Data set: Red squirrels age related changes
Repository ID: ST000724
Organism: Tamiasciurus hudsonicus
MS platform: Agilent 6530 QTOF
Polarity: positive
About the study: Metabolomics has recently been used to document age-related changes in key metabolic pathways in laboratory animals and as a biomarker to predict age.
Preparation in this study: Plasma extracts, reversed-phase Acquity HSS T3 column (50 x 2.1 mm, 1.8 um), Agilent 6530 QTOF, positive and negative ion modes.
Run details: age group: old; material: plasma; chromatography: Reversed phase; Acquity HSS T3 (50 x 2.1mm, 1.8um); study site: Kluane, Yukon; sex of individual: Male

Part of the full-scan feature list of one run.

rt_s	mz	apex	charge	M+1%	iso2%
1308	357.279	6.9e3	1	32	-
1308	489.320	3.0e3	-	-	-
1308	449.296	2.6e3	-	-	-
1309	415.284	8.3e3	1	26	-
1309	304.242	3.5e3	-	-	-
1309	493.312	3.3e3	-	-	-
1309	335.223	2.8e3	-	-	-
1309	557.440	7.8e3	1	42	-
1309	307.225	4.7e3	-	-	-
1309	293.211	4.1e3	-	-	-
1309	647.377	2.6e3	1	40	-
1310	474.263	1.4e4	-	-	-
1310	303.232	8.9e3	-	-	-
1310	402.239	7.8e3	-	-	-
1310	564.307	5.2e3	-	-	-
1310	597.404	5.0e3	1	38	-
1310	476.286	4.4e3	-	-	-
1310	361.235	1.6e4	1	29	-
1310	239.134	8.4e3	-	-	-
1310	281.246	7.2e3	-	-	-
1310	327.151	7.0e3	1	25	-
1310	506.323	6.7e3	1	51	-
1310	439.309	6.5e3	-	-	-
1310	285.137	5.3e3	-	-	-
1310	528.308	4.9e3	1	51	-
1310	452.283	3.6e3	-	-	-
1310	603.418	3.0e3	-	-	-
1310	140.584	2.9e3	-	-	-
1311	608.289	5.5e3	-	-	-
1311	298.132	5.1e3	-	-	-
1311	598.265	4.2e3	-	-	-
1311	897.573	5.8e3	1	51	23
1311	602.275	4.4e3	-	-	-
1312	556.275	5.0e3	1	53	-
1312	104.107	3.4e3	-	-	-
1312	898.564	2.6e3	1	51	-
1312	795.953	1.7e4	2	86	-
1312	546.283	1.2e4	2	57	-
1312	287.626	9.1e3	2	36	-
1312	798.961	7.5e3	1	47	-
1312	286.625	5.9e3	2	28	-
1312	804.940	5.1e3	2	67	-
1312	556.282	5.0e3	1	53	-
1312	288.624	5.0e3	-	-	-
1312	544.779	3.9e3	-	-	-
1312	545.783	3.4e3	-	-	-
1312	803.934	2.9e3	2	88	-
1313	286.123	3.8e3	-	-	-
1313	993.593	6.2e3	1	53	-
1313	525.294	3.4e3	-	-	-
1314	428.373	1.7e4	-	-	-
1314	263.167	3.2e3	-	-	-
1314	498.258	1.2e4	-	-	-
1314	257.616	3.6e3	-	-	-
1314	516.771	2.7e3	-	-	-
1315	335.228	2.6e3	-	-	-
1316	266.639	5.4e3	-	-	-
1316	407.245	3.7e3	-	-	-
1316	429.297	6.4e3	-	-	-
1316	351.253	4.9e3	-	-	-
1316	365.267	4.4e3	1	32	-
1316	315.231	3.4e3	-	-	-
1316	295.226	2.9e3	-	-	-
1317	333.241	1.6e4	1	30	-
1317	305.246	1.0e4	1	21	-
1317	443.387	7.5e3	-	-	-
1317	368.277	5.1e3	1	31	-
1317	456.283	3.4e3	-	-	-
1317	455.285	8.7e3	1	32	-
1317	319.226	8.3e3	1	33	-
1317	389.209	2.7e3	-	-	-
1318	319.223	1.1e4	1	24	-
1318	453.300	9.3e3	-	-	-
1318	435.306	6.0e3	-	-	-
1318	475.306	4.8e3	-	-	-
1318	489.319	4.8e3	1	46	99
1318	454.382	3.2e3	-	-	-
1318	473.289	4.3e3	-	-	-
1318	279.226	3.1e3	-	-	-
1318	443.305	2.9e3	-	-	-
1319	321.238	1.6e4	-	-	-
1319	337.240	3.8e3	-	-	-
1319	892.566	6.9e3	1	43	17
1319	976.625	6.4e3	1	63	-
1319	337.234	3.6e3	-	-	-
1319	600.279	3.1e3	1	28	-
1319	992.623	2.9e3	1	75	88
1320	287.633	6.6e3	2	31	-
1320	992.612	3.1e3	1	70	-
1320	798.977	1.3e4	2	87	-
1320	801.985	1.2e4	2	95	-
1320	548.299	9.3e3	2	66	-
1320	289.633	6.0e3	2	28	-
1320	807.963	3.9e3	2	76	-
1320	558.295	3.8e3	-	-	-
1320	546.796	3.5e3	-	-	-
1320	610.307	2.8e3	-	-	-
1320	271.660	2.7e3	-	-	-
1321	288.634	1.2e4	2	33	-
1321	604.294	4.5e3	-	-	-
